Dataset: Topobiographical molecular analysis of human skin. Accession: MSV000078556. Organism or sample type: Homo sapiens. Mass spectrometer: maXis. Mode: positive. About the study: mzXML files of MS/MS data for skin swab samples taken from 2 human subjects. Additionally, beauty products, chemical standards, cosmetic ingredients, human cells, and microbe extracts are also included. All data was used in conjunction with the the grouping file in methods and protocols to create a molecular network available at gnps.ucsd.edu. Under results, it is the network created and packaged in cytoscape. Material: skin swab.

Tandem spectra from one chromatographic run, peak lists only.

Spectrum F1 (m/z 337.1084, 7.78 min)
mass	I(rel)
151.0915	999
170.2062	740
203.0722	740
215.1022	777

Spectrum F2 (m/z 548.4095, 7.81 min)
mass	I(rel)
109.1001	108
133.0823	162
166.0916	100
179.1766	93
252.1565	93
255.0344	89
309.2036	100
340.8990	93
369.7006	93
370.7144	89
417.2323	89
417.3825	89
425.2094	96
530.7594	120
531.3962	116
539.8935	787
540.3962	251
540.9007	278
542.3688	143
542.8737	123
543.3600	93
548.4053	999

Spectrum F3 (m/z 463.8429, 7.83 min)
mass	I(rel)
115.1127	142
173.1523	348
185.1324	84
214.1551	268
231.1948	108
232.1945	80
243.1702	142
272.1971	108
289.1286	88
289.2365	84
301.2214	92
383.3111	999
384.3150	304
452.8466	186
453.3482	166
453.8579	130
455.3255	516
455.8295	424
456.3280	212
461.3598	82
461.8636	134
463.8398	334

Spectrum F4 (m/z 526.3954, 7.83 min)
mass	I(rel)
102.0664	73
109.0990	61
123.1173	67
133.0855	113
283.1678	61
392.7626	64
393.2492	70
398.8069	67
436.2054	64
468.3214	61
509.3737	116
510.4107	61
517.8785	395
518.3242	61
518.3772	209
518.8835	282
518.9354	70
519.4020	96
520.3536	273
523.3567	99
524.4218	145
526.3909	999

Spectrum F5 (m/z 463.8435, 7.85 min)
mass	I(rel)
115.1121	252
117.0901	108
173.1531	404
185.1324	80
214.1518	194
231.1925	132
243.1747	97
269.7157	106
272.1941	215
298.7422	90
301.2164	102
383.3122	999
384.3140	407
452.8506	209
453.3502	218
453.8510	129
455.3263	809
455.8264	313
456.3360	156
461.3632	95
461.8660	64
463.8397	487

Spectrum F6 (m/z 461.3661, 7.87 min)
mass	I(rel)
115.1108	246
117.0912	182
173.1522	498
174.1542	110
214.1539	360
231.1933	241
233.1705	92
243.1759	216
269.7196	123
272.1955	204
301.2164	106
361.3293	247
362.3327	211
378.3548	93
383.3115	582
452.8496	613
453.3517	258
453.8519	162
455.3264	999
455.8290	374
456.3288	153
461.3613	92

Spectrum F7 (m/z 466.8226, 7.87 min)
mass	I(rel)
115.1098	149
117.0902	112
173.1526	297
185.1333	136
214.1555	277
215.1584	85
231.1918	120
243.1738	216
272.1910	138
272.6957	91
301.2139	118
330.2362	89
384.3132	288
385.3140	109
455.3282	343
455.8268	230
456.3352	281
456.8337	87
463.8341	230
464.3398	196
464.8445	241
466.8174	999

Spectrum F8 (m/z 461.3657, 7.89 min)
mass	I(rel)
115.1106	385
117.0903	159
173.1525	419
185.1333	161
214.1533	199
231.1928	141
233.1750	186
243.1734	358
270.2174	101
272.1917	213
289.2352	148
301.2196	184
361.3313	141
362.3297	184
383.3109	338
452.8480	739
453.3469	307
453.8500	224
454.3463	155
455.3263	999
455.8287	383
456.3289	112

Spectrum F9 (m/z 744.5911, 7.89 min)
mass	I(rel)
115.1086	137
116.1141	79
117.0911	130
133.0815	150
173.1519	346
174.1413	82
185.1362	82
203.1654	86
214.1553	185
231.1927	150
233.1743	123
241.1997	82
269.7179	154
272.1953	79
289.2346	123
347.2726	229
357.2755	92
406.3157	79
407.2874	92
727.5516	144
728.5504	92
744.5839	999

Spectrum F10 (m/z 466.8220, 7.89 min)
mass	I(rel)
115.1113	224
173.1519	136
174.1576	163
185.1330	115
214.1531	312
231.1967	84
243.1717	80
272.1962	67
289.2307	71
301.2244	67
330.2380	73
371.2246	63
384.3198	63
445.3103	80
455.3253	258
455.8225	314
456.3320	115
463.8393	212
464.3445	232
464.8426	94
465.3109	128
466.8172	999

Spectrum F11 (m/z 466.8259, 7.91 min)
mass	I(rel)
101.1034	177
115.1104	390
173.1503	420
185.1352	146
214.1537	487
216.1564	140
231.1933	268
243.1725	420
244.1793	140
330.7405	165
354.8408	140
357.7116	146
359.2622	140
455.3259	481
455.8282	585
456.3242	262
456.8202	305
463.8348	530
464.3445	359
464.8409	158
465.3096	213
466.8202	999

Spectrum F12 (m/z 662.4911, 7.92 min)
mass	I(rel)
97.0998	96
123.0777	84
145.1208	578
217.1423	77
217.1765	199
265.1729	80
270.7118	92
271.2126	84
273.9501	80
289.2346	168
309.2072	88
337.8519	92
338.1223	88
363.1663	80
382.8825	88
479.9321	111
649.5255	123
650.5244	111
658.5403	100
659.5396	207
660.0905	88
662.4869	999

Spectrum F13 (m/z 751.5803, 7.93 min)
mass	I(rel)
115.0705	46
115.1132	48
116.1100	42
117.0897	100
137.1094	40
173.1526	76
174.1507	46
214.1556	42
233.1795	68
252.1819	48
267.0768	52
300.2429	50
309.2072	46
347.2851	44
356.7876	48
493.9799	42
505.3837	44
573.3071	46
743.5570	56
745.5173	48
749.5262	46
751.5735	999

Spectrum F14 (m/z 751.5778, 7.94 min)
mass	I(rel)
102.0634	54
115.1096	63
116.1143	67
123.1174	46
145.1221	57
157.1252	44
159.1528	44
173.1530	205
175.1310	52
231.1923	101
232.1228	46
253.1901	44
311.2278	44
356.7877	48
365.1315	61
617.3467	50
723.6711	48
737.4902	52
743.0576	52
743.1077	46
743.5690	63
751.5703	999

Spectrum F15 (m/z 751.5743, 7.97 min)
mass	I(rel)
115.1094	101
117.0902	208
124.0789	46
158.1187	42
173.1529	241
231.1952	66
232.1920	42
233.1720	68
269.7185	40
298.7395	39
365.1385	46
424.1775	39
429.2638	51
464.2734	39
529.2756	77
544.3906	48
573.1123	40
737.0502	50
744.5706	55
746.1050	42
749.4112	70
751.5735	999

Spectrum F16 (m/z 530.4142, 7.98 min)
mass	I(rel)
117.0955	58
157.1170	124
175.1439	55
212.9703	50
233.1732	110
240.1484	58
275.1593	66
308.2433	60
313.2761	55
352.8145	53
365.2495	58
389.2719	53
395.2353	50
399.8256	63
405.2945	50
406.3038	50
450.4115	210
451.4244	50
527.3759	50
528.3699	50
528.8883	53
530.4085	999

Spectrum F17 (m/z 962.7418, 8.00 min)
mass	I(rel)
99.0807	66
173.1542	115
174.1569	101
176.1424	66
215.1809	70
231.1883	203
247.1962	66
289.2336	66
311.2873	80
343.2341	77
367.9482	70
399.9088	70
407.3100	77
443.8459	77
529.2766	136
660.4224	66
860.5741	66
922.0205	98
945.7062	63
960.6767	52
962.7361	999

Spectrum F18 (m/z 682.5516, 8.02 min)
mass	I(rel)
133.0827	182
173.1497	46
177.1128	120
193.9602	44
221.1341	58
282.2717	48
301.2079	41
337.1066	145
338.1183	56
357.2493	41
365.1367	91
366.1427	52
383.3504	44
395.8633	44
415.2563	122
472.4131	42
493.2461	44
603.4468	62
665.5181	338
666.5133	244
668.5181	62
682.5441	999

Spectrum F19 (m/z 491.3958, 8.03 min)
mass	I(rel)
115.1120	296
117.0906	322
159.1325	143
173.1514	461
231.1941	165
233.1750	128
243.1732	230
269.7235	135
272.1938	238
298.7354	179
301.2130	161
327.7579	132
347.2762	220
369.2547	135
405.3193	135
447.2866	106
463.3594	124
481.8669	633
482.3709	483
482.8721	432
484.3445	999
484.8510	585

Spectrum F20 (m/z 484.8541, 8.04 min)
mass	I(rel)
115.1095	366
117.0904	251
173.1524	999
185.1305	193
214.1545	204
231.1910	220
233.1706	386
243.1749	235
251.1834	185
269.7158	177
270.2206	259
272.1951	220
273.1904	158
289.2384	316
298.7393	224
347.2707	312
359.2644	170
371.2396	201
405.3234	162
481.8712	239
482.3661	382
484.8488	220

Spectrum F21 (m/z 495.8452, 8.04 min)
mass	I(rel)
115.1102	161
117.0905	124
173.1518	420
185.1310	187
214.1543	381
231.1952	202
243.1738	202
272.1943	163
272.7018	200
301.2148	100
330.2347	91
369.2630	87
427.2906	94
429.2737	94
484.3476	633
484.8477	681
485.3498	257
485.8515	91
492.8609	999
493.3605	795
493.8651	244
495.8397	733

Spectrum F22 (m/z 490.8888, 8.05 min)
mass	I(rel)
115.1107	313
117.0908	143
173.1529	551
175.1315	120
214.1544	214
231.1932	283
233.1734	117
243.1749	208
269.7177	225
272.1936	160
289.2359	117
298.7392	136
301.2191	112
330.7403	91
481.8710	999
482.3719	564
482.8745	272
483.3733	84
484.3475	927
484.8474	462
485.3492	155
490.8831	189

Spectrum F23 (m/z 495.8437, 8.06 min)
mass	I(rel)
115.1113	201
117.0917	81
173.1544	400
174.1555	93
185.1334	84
214.1529	233
215.1584	91
231.1921	219
243.1753	316
272.1942	117
273.2014	98
289.2370	77
301.2157	210
330.2400	123
371.2383	82
484.3486	679
484.8475	645
485.3491	212
492.8613	999
493.3634	692
493.8625	266
495.8418	913

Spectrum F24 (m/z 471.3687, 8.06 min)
mass	I(rel)
115.0729	132
115.1106	214
117.0906	999
118.0947	68
137.1002	86
159.1378	146
173.1514	325
174.1523	75
175.1318	685
176.1333	86
177.1467	89
210.9152	68
233.1743	567
234.1702	71
271.9040	78
291.2149	136
309.2252	86
317.1943	75
357.0094	82
395.1127	103
454.3498	71
471.3640	467

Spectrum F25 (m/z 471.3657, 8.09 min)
mass	I(rel)
107.9661	71
115.1106	244
117.0906	999
121.1026	71
173.1501	303
174.1447	102
174.1898	62
174.8832	77
175.1315	683
188.0990	71
203.1569	71
204.1499	77
231.1571	65
233.1745	319
234.1838	65
235.1796	65
239.1108	62
291.2162	207
325.8385	68
367.2719	139
407.3003	93
471.3647	204

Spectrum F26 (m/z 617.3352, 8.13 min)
mass	I(rel)
126.0645	62
144.9163	68
221.0716	60
233.1660	62
243.1153	65
243.1494	65
265.0921	57
287.1533	57
291.2171	57
312.2354	71
362.8975	60
365.1355	65
471.7746	65
495.3466	71
497.3679	65
531.1815	60
538.4658	238
539.4718	145
565.2905	65
614.4260	62
615.5077	60
617.3275	999

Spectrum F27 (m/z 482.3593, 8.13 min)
mass	I(rel)
115.1109	189
117.0891	180
159.1366	113
173.1536	999
175.1296	222
185.1371	143
214.1535	161
231.1921	405
232.1974	250
233.1736	381
241.1990	110
243.1709	268
251.1870	134
261.2058	171
269.7165	222
270.2213	122
272.1969	228
272.7016	137
289.2376	155
298.7370	177
301.2231	119
356.7802	122

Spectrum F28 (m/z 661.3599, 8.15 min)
mass	I(rel)
96.0544	62
147.0902	68
166.1402	94
195.0527	78
195.0944	75
227.1275	68
239.0894	72
243.1172	91
291.2202	68
347.2161	68
378.9669	65
432.3811	68
505.3431	65
538.4443	72
541.4047	208
542.4056	65
582.4994	75
616.4358	91
616.9313	98
621.3886	72
658.9106	72
661.3571	999

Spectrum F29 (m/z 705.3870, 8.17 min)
mass	I(rel)
101.0574	57
105.0372	68
115.1094	52
151.0362	68
217.1772	71
233.1777	63
240.0863	117
243.1210	68
285.1147	57
309.1229	52
331.1644	52
353.1574	63
365.1358	183
420.9846	57
425.9022	85
570.9903	60
571.7697	60
582.4906	68
583.4901	87
585.4301	314
586.4312	87
705.3794	999

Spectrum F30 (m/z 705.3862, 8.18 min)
mass	I(rel)
142.9373	65
181.1541	38
243.1182	46
265.1081	38
284.1355	41
287.1462	84
295.0804	41
298.8045	36
345.9060	38
365.1326	236
398.3239	38
406.2954	36
415.8081	41
576.6488	36
583.4797	44
585.4348	183
586.4396	118
603.4388	56
617.3474	41
626.5150	111
703.4736	38
705.3831	999
